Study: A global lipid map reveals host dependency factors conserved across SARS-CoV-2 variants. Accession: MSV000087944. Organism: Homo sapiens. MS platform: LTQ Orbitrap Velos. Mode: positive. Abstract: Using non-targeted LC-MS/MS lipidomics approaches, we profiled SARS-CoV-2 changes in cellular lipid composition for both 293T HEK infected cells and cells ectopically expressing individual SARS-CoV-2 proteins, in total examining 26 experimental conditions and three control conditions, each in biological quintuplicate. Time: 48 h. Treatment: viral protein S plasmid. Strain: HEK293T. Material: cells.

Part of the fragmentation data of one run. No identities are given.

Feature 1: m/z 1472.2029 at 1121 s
721.7964 | 4 / 732.5540 | 56 / 733.6047 | 78 / 734.5856 | 39 / 738.0750 | 5 / 738.7290 | 34 / 739.7081 | 62 / 740.6923 | 40 / 746.6780 | 6 / 747.7966 | 10 / 914.7346 | 5 / 915.6565 | 50 / 916.6768 | 100 / 917.6937 | 55

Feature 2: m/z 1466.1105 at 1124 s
732.6096 | 63 / 733.6169 | 100 / 734.6208 | 55 / 746.5513 | 10 / 747.6118 | 15 / 748.6912 | 8 / 915.7759 | 4 / 916.8406 | 5 / 917.7477 | 5 / 1406.9774 | 6

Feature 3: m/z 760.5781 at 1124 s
184.0741 | 100 / 185.0776 | 22 / 186.0785 | 7 / 577.5654 | 18 / 701.5580 | 24

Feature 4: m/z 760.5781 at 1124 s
184.0579 | 48 / 185.0661 | 11 / 577.6317 | 4 / 701.5964 | 100

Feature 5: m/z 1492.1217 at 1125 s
732.6086 | 66 / 733.6418 | 70 / 734.6302 | 43 / 746.7422 | 9 / 747.6829 | 12 / 748.6532 | 7 / 754.6964 | 16 / 758.6024 | 57 / 759.6554 | 100 / 760.6385 | 78 / 772.6810 | 8 / 773.7437 | 13 / 774.6779 | 9 / 1433.2250 | 9

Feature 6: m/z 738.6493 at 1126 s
184.0541 | 100 / 185.0426 | 15 / 721.7497 | 14

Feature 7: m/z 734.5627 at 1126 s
184.0621 | 100 / 185.0408 | 27 / 186.1493 | 13 / 482.5056 | 4

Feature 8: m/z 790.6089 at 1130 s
184.0064 | 3 / 605.6292 | 11 / 649.5077 | 100 / 650.1768 | 4 / 732.5720 | 12

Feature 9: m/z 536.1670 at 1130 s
91.0578 | 4 / 149.0457 | 35 / 167.0563 | 21 / 221.0855 | 8 / 223.0648 | 9 / 225.0442 | 3 / 239.0963 | 8 / 281.0525 | 31 / 299.0632 | 100 / 341.0193 | 5 / 344.9780 | 17 / 359.0301 | 16 / 415.0387 | 43 / 503.1097 | 3

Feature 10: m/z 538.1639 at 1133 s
281.0671 | 16 / 282.0937 | 9 / 283.0413 | 22 / 504.1779 | 5 / 505.1039 | 51 / 521.0259 | 100

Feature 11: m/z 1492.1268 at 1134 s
732.5805 | 71 / 733.5974 | 94 / 734.6460 | 39 / 746.7404 | 8 / 747.6084 | 13 / 758.6239 | 72 / 759.6082 | 100 / 760.5729 | 50 / 772.5803 | 11 / 773.6257 | 15 / 774.7228 | 5 / 916.6355 | 5 / 942.7594 | 5 / 1433.1785 | 9

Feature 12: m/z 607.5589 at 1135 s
135.0875 | 11 / 137.0723 | 9 / 149.0788 | 13 / 151.1345 | 8 / 247.2485 | 21 / 248.2370 | 17 / 249.2561 | 8 / 265.2419 | 100 / 266.2672 | 89 / 267.2480 | 41 / 268.2560 | 30 / 321.3501 | 11 / 322.3058 | 16 / 532.5611 | 21

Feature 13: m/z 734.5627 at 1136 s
184.0438 | 100 / 185.0378 | 23 / 186.0353 | 11 / 482.3687 | 5

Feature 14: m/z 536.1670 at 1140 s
91.0577 | 4 / 149.0456 | 34 / 167.0563 | 21 / 221.0855 | 8 / 223.0647 | 9 / 225.0440 | 3 / 239.0961 | 7 / 281.0523 | 32 / 299.0632 | 100 / 341.0194 | 4 / 344.9780 | 19 / 359.0300 | 16 / 415.0385 | 43 / 503.1089 | 3

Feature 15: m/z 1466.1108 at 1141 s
731.8251 | 5 / 732.6481 | 54 / 733.6223 | 100 / 734.6135 | 46 / 746.5867 | 8 / 747.6481 | 13 / 748.7149 | 6 / 915.5519 | 4 / 916.6915 | 5 / 1407.0077 | 6

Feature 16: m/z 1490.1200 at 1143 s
732.6135 | 85 / 746.6240 | 13 / 758.5974 | 100 / 772.6144 | 13 / 915.9121 | 4 / 941.6476 | 6 / 1431.2367 | 4

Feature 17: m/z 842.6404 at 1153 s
656.6395 | 4 / 657.5748 | 22 / 701.6058 | 13 / 760.3986 | 3 / 783.7603 | 13 / 784.5616 | 100

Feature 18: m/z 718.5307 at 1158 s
575.5880 | 11 / 576.5896 | 15 / 577.5455 | 100 / 578.1807 | 4

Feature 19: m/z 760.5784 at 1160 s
184.0741 | 100 / 185.0778 | 21 / 186.0785 | 8

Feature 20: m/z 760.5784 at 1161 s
184.0388 | 100 / 185.0139 | 24 / 185.9986 | 8 / 478.2382 | 8 / 506.3029 | 6 / 701.6517 | 5 / 717.4457 | 4

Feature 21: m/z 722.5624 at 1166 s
184.0742 | 100 / 185.0778 | 26 / 186.0787 | 11 / 722.5592 | 6

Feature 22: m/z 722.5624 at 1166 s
184.0969 | 100 / 185.0672 | 32 / 186.0681 | 15 / 598.6206 | 14 / 705.4747 | 6

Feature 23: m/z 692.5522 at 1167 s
184.0741 | 100 / 185.0777 | 26 / 186.0785 | 11 / 692.5564 | 13

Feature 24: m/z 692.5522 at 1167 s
184.0238 | 100 / 185.0204 | 31 / 186.0073 | 13 / 451.3379 | 4 / 452.3523 | 4

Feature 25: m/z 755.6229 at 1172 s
184.0124 | 100 / 185.0407 | 25 / 186.0387 | 8 / 695.4946 | 7 / 696.5005 | 10

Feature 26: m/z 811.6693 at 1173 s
184.0431 | 21 / 208.0363 | 5 / 528.3784 | 8 / 605.7784 | 9 / 714.7331 | 17 / 751.6520 | 4 / 753.6749 | 100 / 769.6588 | 7

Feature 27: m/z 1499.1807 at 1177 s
745.6971 | 5 / 746.5734 | 100 / 747.5793 | 4 / 752.7220 | 11 / 753.6281 | 93 / 760.5754 | 14 / 767.6392 | 13 / 929.7156 | 4 / 936.8195 | 3 / 1440.1531 | 7

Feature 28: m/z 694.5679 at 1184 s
184.0739 | 100 / 185.0776 | 27 / 186.0783 | 13

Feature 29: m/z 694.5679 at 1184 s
184.0598 | 100 / 185.0629 | 28 / 186.1059 | 13

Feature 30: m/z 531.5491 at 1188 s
105.0013 | 4 / 259.3137 | 14 / 271.3135 | 100 / 289.3241 | 24

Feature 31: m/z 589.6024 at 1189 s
137.0789 | 10 / 265.2566 | 34 / 340.2533 | 8 / 422.2592 | 16 / 461.4768 | 9 / 502.4843 | 14 / 505.3458 | 8 / 513.6249 | 90 / 519.5462 | 10 / 531.4688 | 100 / 533.0327 | 11 / 534.4642 | 11 / 570.7732 | 8 / 571.5649 | 17

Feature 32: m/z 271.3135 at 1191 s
69.0906 | 7 / 76.9468 | 17 / 81.1135 | 9 / 82.0916 | 100 / 85.1122 | 22 / 93.1013 | 6 / 135.1779 | 72 / 149.1931 | 12 / 171.9656 | 11 / 179.2188 | 12

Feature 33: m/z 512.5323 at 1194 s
242.2484 | 6 / 258.3065 | 10 / 270.3073 | 100 / 271.3136 | 13 / 288.3181 | 32 / 289.3241 | 24 / 495.5233 | 4 / 512.5347 | 24

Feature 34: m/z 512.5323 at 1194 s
270.2851 | 100 / 271.2723 | 29 / 288.2596 | 14 / 289.3049 | 15 / 482.4954 | 10 / 493.6789 | 5 / 494.5396 | 60 / 495.5278 | 18

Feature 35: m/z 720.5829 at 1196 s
184.0968 | 100 / 185.0853 | 31 / 186.0819 | 10

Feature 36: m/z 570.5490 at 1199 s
123.1517 | 7 / 135.1787 | 9 / 149.1209 | 6 / 151.1567 | 4 / 158.1982 | 3 / 207.2076 | 3 / 225.2123 | 51 / 272.3306 | 100 / 328.3711 | 13

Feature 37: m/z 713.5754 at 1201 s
570.6469 | 11 / 571.6751 | 16 / 572.6448 | 100

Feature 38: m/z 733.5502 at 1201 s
120.9665 | 54 / 145.9983 | 5 / 164.0089 | 100 / 184.0740 | 16 / 225.2220 | 4 / 272.2976 | 3 / 401.2083 | 3 / 448.2829 | 8 / 570.5494 | 84 / 592.5314 | 76 / 610.5416 | 4 / 690.5082 | 19 / 733.5507 | 5

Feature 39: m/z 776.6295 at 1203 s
371.2449 | 4 / 385.3483 | 22 / 386.3143 | 34 / 387.3270 | 28 / 390.3245 | 77 / 391.3384 | 100 / 392.3308 | 55 / 447.1953 | 4 / 591.6352 | 14 / 593.6309 | 3 / 635.5869 | 14 / 716.6711 | 6 / 717.6200 | 10 / 758.6041 | 26

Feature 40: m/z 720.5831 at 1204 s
184.0741 | 100 / 185.0776 | 27 / 186.0784 | 12

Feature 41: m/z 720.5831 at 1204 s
184.0318 | 100 / 185.0441 | 31 / 186.0652 | 13

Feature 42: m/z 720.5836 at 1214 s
184.0742 | 100 / 185.0778 | 25 / 186.0786 | 11

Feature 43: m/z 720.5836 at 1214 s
183.9989 | 100 / 185.0133 | 27 / 186.0140 | 11

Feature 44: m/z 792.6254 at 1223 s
184.0576 | 23 / 605.7911 | 7 / 606.8425 | 16 / 607.6264 | 48 / 651.6833 | 100 / 733.5173 | 26 / 734.6240 | 87 / 749.4729 | 9 / 774.7419 | 11

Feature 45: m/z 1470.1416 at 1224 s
734.5823 | 66 / 735.6139 | 100 / 736.6016 | 51 / 748.6136 | 9 / 749.6086 | 18 / 750.6936 | 11 / 917.7318 | 4 / 918.6722 | 7 / 919.6633 | 3 / 1411.3208 | 4

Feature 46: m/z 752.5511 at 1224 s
266.2911 | 7 / 267.2811 | 6 / 362.2947 | 12 / 364.2905 | 69 / 365.2642 | 100 / 366.2459 | 45 / 387.2994 | 26 / 388.2988 | 47 / 389.2936 | 38 / 390.2863 | 29 / 391.3090 | 36 / 392.2816 | 25 / 709.5552 | 13 / 734.5656 | 48

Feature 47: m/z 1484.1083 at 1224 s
503.4916 | 7 / 732.6852 | 6 / 750.6750 | 26 / 751.8746 | 18 / 758.6416 | 35 / 811.6840 | 21 / 969.0712 | 17 / 990.1971 | 6 / 1117.8993 | 100 / 1127.0077 | 17 / 1132.9730 | 18 / 1357.1445 | 59 / 1467.0378 | 8

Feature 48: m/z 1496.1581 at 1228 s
734.6243 | 66 / 735.6548 | 87 / 736.6619 | 43 / 748.6426 | 11 / 749.6700 | 14 / 750.6991 | 6 / 760.7052 | 51 / 761.6721 | 100 / 762.6808 | 54 / 774.6223 | 9 / 775.6440 | 11 / 776.6599 | 10 / 918.7725 | 7 / 1437.3938 | 9

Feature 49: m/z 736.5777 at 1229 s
184.0741 | 100 / 185.0777 | 27 / 186.0785 | 10

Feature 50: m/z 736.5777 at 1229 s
184.0591 | 100 / 185.0576 | 25 / 186.0342 | 14

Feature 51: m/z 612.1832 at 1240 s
91.0578 | 13 / 149.0456 | 20 / 167.0562 | 12 / 221.0854 | 22 / 239.0961 | 26 / 285.0109 | 24 / 287.0086 | 22 / 299.0631 | 23 / 301.0606 | 19 / 355.0715 | 63 / 356.0720 | 45 / 357.0694 | 100 / 417.0365 | 13 / 420.9949 | 12

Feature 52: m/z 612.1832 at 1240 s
221.0838 | 5 / 223.1164 | 4 / 267.0328 | 3 / 281.0967 | 5 / 282.0581 | 3 / 283.0917 | 4 / 355.1136 | 60 / 356.1417 | 44 / 357.1071 | 100 / 357.8050 | 3 / 373.1602 | 7 / 579.1483 | 10

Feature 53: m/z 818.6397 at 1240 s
633.6633 | 20 / 677.6602 | 19 / 759.1508 | 4 / 760.6385 | 100

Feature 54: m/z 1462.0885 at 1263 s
540.4987 | 15 / 577.8023 | 35 / 603.6854 | 100 / 716.6426 | 21 / 718.4969 | 57 / 741.6064 | 20 / 744.2210 | 19 / 744.8363 | 4 / 763.0381 | 15 / 1344.0432 | 34

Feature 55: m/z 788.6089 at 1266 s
184.0633 | 100 / 185.0684 | 21 / 186.0905 | 5 / 506.4769 | 3

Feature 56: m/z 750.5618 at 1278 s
184.0739 | 100 / 185.0777 | 24 / 186.0785 | 10

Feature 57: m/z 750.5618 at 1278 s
184.0084 | 100 / 185.0413 | 21 / 364.2309 | 3 / 387.4040 | 5 / 392.2661 | 7 / 608.5670 | 3 / 625.5711 | 10 / 626.5894 | 16 / 663.4587 | 7 / 706.4621 | 18 / 707.5521 | 15

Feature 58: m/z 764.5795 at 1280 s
361.3442 | 3 / 378.3207 | 100 / 387.3425 | 49 / 404.3616 | 10 / 623.6405 | 3 / 746.6547 | 15

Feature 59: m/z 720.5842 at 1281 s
184.0789 | 100 / 185.1186 | 26 / 186.0788 | 11 / 479.4871 | 5 / 480.5219 | 4

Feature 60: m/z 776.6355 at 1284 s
184.0731 | 100 / 185.0526 | 20 / 186.0804 | 6 / 385.3906 | 5 / 392.3547 | 8 / 652.6389 | 5 / 732.6707 | 6 / 733.6104 | 9

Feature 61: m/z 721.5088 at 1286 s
133.0862 | 6 / 184.0741 | 100 / 185.0776 | 41 / 186.0786 | 48 / 187.0817 | 10 / 188.0827 | 4 / 291.2343 | 3

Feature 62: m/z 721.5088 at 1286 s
184.1293 | 89 / 185.1146 | 39 / 186.1792 | 35 / 187.0980 | 13 / 480.6506 | 4 / 482.4352 | 5 / 538.7094 | 7 / 581.7368 | 5 / 598.7651 | 7 / 607.4789 | 7 / 663.6649 | 34 / 679.6816 | 11 / 703.9075 | 6 / 705.5339 | 100

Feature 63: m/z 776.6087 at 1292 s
184.0631 | 100 / 185.0610 | 21 / 186.0405 | 5 / 385.3977 | 6 / 392.3162 | 14 / 732.6021 | 8 / 733.5585 | 5 / 758.6028 | 3

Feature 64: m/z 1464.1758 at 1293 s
720.5878 | 100 / 734.5920 | 10 / 744.5890 | 66 / 758.6216 | 12 / 903.7461 | 4 / 927.5997 | 8 / 1405.3600 | 4

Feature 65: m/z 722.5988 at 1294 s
184.0517 | 100 / 185.0689 | 27 / 186.0723 | 12

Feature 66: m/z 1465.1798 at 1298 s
720.5923 | 99 / 721.6068 | 12 / 722.6362 | 5 / 734.6049 | 16 / 744.6899 | 7 / 745.7344 | 13 / 746.6332 | 100 / 760.6495 | 16 / 903.6241 | 8 / 929.7635 | 8 / 1407.2164 | 6

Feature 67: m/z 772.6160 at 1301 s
184.0440 | 100 / 185.0206 | 11 / 505.4175 | 4 / 711.6026 | 4 / 712.5799 | 16 / 713.5742 | 3

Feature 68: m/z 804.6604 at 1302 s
184.1063 | 13 / 386.3996 | 22 / 418.3663 | 58 / 419.3869 | 68 / 420.3401 | 33 / 464.4416 | 20 / 605.6035 | 42 / 619.7092 | 66 / 663.6591 | 71 / 745.6331 | 69 / 746.6916 | 20 / 761.5438 | 100 / 762.4996 | 9 / 786.7528 | 24

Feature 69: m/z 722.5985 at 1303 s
184.0742 | 100 / 185.0777 | 29 / 186.0784 | 11

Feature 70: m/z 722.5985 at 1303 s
184.0370 | 100 / 185.0569 | 33 / 186.0567 | 13 / 705.4733 | 8

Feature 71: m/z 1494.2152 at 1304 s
746.5734 | 60 / 747.6335 | 100 / 748.6277 | 42 / 760.6106 | 10 / 761.6829 | 16 / 762.6331 | 7 / 929.5922 | 5 / 930.7538 | 9 / 931.7456 | 5 / 1435.2098 | 5

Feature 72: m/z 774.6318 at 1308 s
184.0455 | 100 / 185.0539 | 17 / 186.0305 | 4 / 731.5054 | 21

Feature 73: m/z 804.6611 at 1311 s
292.2477 | 4 / 390.3004 | 100 / 415.3518 | 50 / 663.7675 | 8 / 786.6224 | 13

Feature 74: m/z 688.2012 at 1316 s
91.0577 | 21 / 149.0456 | 31 / 221.0850 | 21 / 225.0438 | 28 / 227.0408 | 25 / 239.0957 | 24 / 241.0931 | 21 / 343.0166 | 24 / 357.0690 | 49 / 359.0282 | 30 / 360.0308 | 34 / 361.0277 | 100 / 362.0280 | 45 / 363.0253 | 46

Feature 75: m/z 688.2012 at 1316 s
341.1225 | 6 / 342.0459 | 8 / 343.0259 | 18 / 344.1035 | 11 / 345.1636 | 10 / 356.2431 | 7 / 357.1917 | 22 / 358.1019 | 11 / 359.1073 | 12 / 429.1134 | 17 / 430.1472 | 33 / 431.1006 | 100 / 432.0995 | 58 / 433.0948 | 90

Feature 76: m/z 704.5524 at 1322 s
339.3805 | 7 / 340.3873 | 9 / 341.3777 | 6 / 364.3439 | 18 / 365.3456 | 29 / 366.3300 | 14 / 392.3974 | 6 / 393.3854 | 8 / 394.3827 | 6 / 563.0312 | 9 / 563.6573 | 100 / 686.6351 | 13

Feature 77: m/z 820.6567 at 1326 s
184.1956 | 6 / 635.6240 | 7 / 679.6848 | 10 / 760.5206 | 10 / 761.5904 | 35 / 762.6426 | 100 / 777.7393 | 3

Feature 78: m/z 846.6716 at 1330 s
184.0214 | 21 / 578.4434 | 5 / 661.6579 | 100 / 705.7459 | 3 / 786.6686 | 4 / 788.5938 | 91

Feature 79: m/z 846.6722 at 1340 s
661.7035 | 100 / 705.6505 | 31 / 787.8160 | 3 / 788.8118 | 25

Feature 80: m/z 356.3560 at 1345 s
88.1131 | 35 / 212.1900 | 31 / 221.1413 | 11 / 246.2606 | 10 / 249.2488 | 13 / 267.3324 | 61 / 268.0326 | 100 / 269.0764 | 43 / 282.2983 | 12 / 296.3656 | 34 / 310.1447 | 29 / 314.3732 | 89 / 340.1967 | 16 / 341.3474 | 15

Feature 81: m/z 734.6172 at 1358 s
184.0253 | 15 / 493.3074 | 3 / 494.4094 | 3 / 537.5922 | 6 / 555.4540 | 10 / 593.5808 | 100 / 636.5920 | 24

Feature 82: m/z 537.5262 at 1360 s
123.0691 | 7 / 127.1160 | 11 / 137.1257 | 7 / 141.1274 | 16 / 155.1718 | 26 / 169.1718 | 18 / 183.1758 | 6 / 239.2593 | 17 / 257.2338 | 9 / 280.2784 | 7 / 281.2483 | 100 / 297.3098 | 29 / 299.2890 | 11 / 520.0127 | 13

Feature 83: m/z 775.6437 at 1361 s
146.9831 | 4 / 184.0741 | 100 / 185.0779 | 18 / 186.0790 | 4 / 634.5865 | 10 / 650.5975 | 4 / 651.5891 | 13 / 677.5580 | 5

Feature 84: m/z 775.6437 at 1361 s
184.1046 | 37 / 185.1389 | 6 / 414.4044 | 6 / 632.7909 | 25 / 633.7436 | 31 / 634.6799 | 100 / 635.5090 | 6 / 650.6937 | 17 / 651.7003 | 63 / 677.5903 | 32 / 716.5644 | 14 / 717.6878 | 33 / 732.7764 | 6 / 733.6285 | 24

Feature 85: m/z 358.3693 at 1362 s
88.0214 | 100 / 106.1311 | 87 / 109.0946 | 23 / 177.0796 | 24 / 241.2705 | 28 / 248.1394 | 9 / 265.7165 | 50 / 284.3439 | 93 / 288.1568 | 40 / 297.3644 | 8 / 299.8590 | 15 / 313.2913 | 27 / 316.3864 | 18 / 341.2955 | 88

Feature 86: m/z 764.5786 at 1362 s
120.9666 | 19 / 145.9985 | 4 / 164.0090 | 33 / 184.0741 | 35 / 185.0777 | 9 / 250.2540 | 12 / 262.2541 | 100 / 264.2698 | 18 / 279.2688 | 5 / 280.2643 | 10 / 586.5925 | 4 / 601.5576 | 10 / 623.5398 | 10 / 721.5161 | 30

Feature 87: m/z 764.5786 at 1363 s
184.1186 | 11 / 262.2504 | 36 / 264.3119 | 5 / 340.3875 | 3 / 584.5681 | 61 / 586.6284 | 10 / 602.6192 | 24 / 623.5568 | 8 / 641.6324 | 4 / 721.5391 | 100 / 746.6495 | 4

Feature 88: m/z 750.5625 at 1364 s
120.9664 | 9 / 146.9822 | 4 / 164.0091 | 10 / 184.0740 | 100 / 185.0776 | 25 / 186.0785 | 11 / 307.3009 | 3 / 587.5408 | 4 / 609.5244 | 6 / 626.5809 | 3 / 707.5003 | 11

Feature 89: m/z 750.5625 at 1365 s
184.0117 | 90 / 185.0965 | 19 / 186.0144 | 7 / 364.3305 | 8 / 387.3454 | 7 / 603.6154 | 5 / 604.6716 | 6 / 609.6147 | 14 / 625.5970 | 27 / 626.6121 | 25 / 663.4749 | 7 / 707.4756 | 100 / 732.8146 | 5 / 750.5706 | 18

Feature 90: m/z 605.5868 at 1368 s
299.3008 | 86 / 341.4014 | 12 / 346.3935 | 79 / 569.7042 | 7 / 570.6383 | 100 / 571.2758 | 3 / 586.6573 | 5 / 588.0307 | 12 / 588.6606 | 77

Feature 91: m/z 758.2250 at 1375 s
149.0455 | 42 / 167.0562 | 27 / 221.0853 | 27 / 225.0439 | 30 / 239.0961 | 27 / 281.0522 | 32 / 285.0110 | 12 / 299.0630 | 100 / 341.0190 | 19 / 344.9779 | 17 / 355.0714 | 38 / 359.0299 | 73 / 415.0384 | 47 / 429.0904 | 16
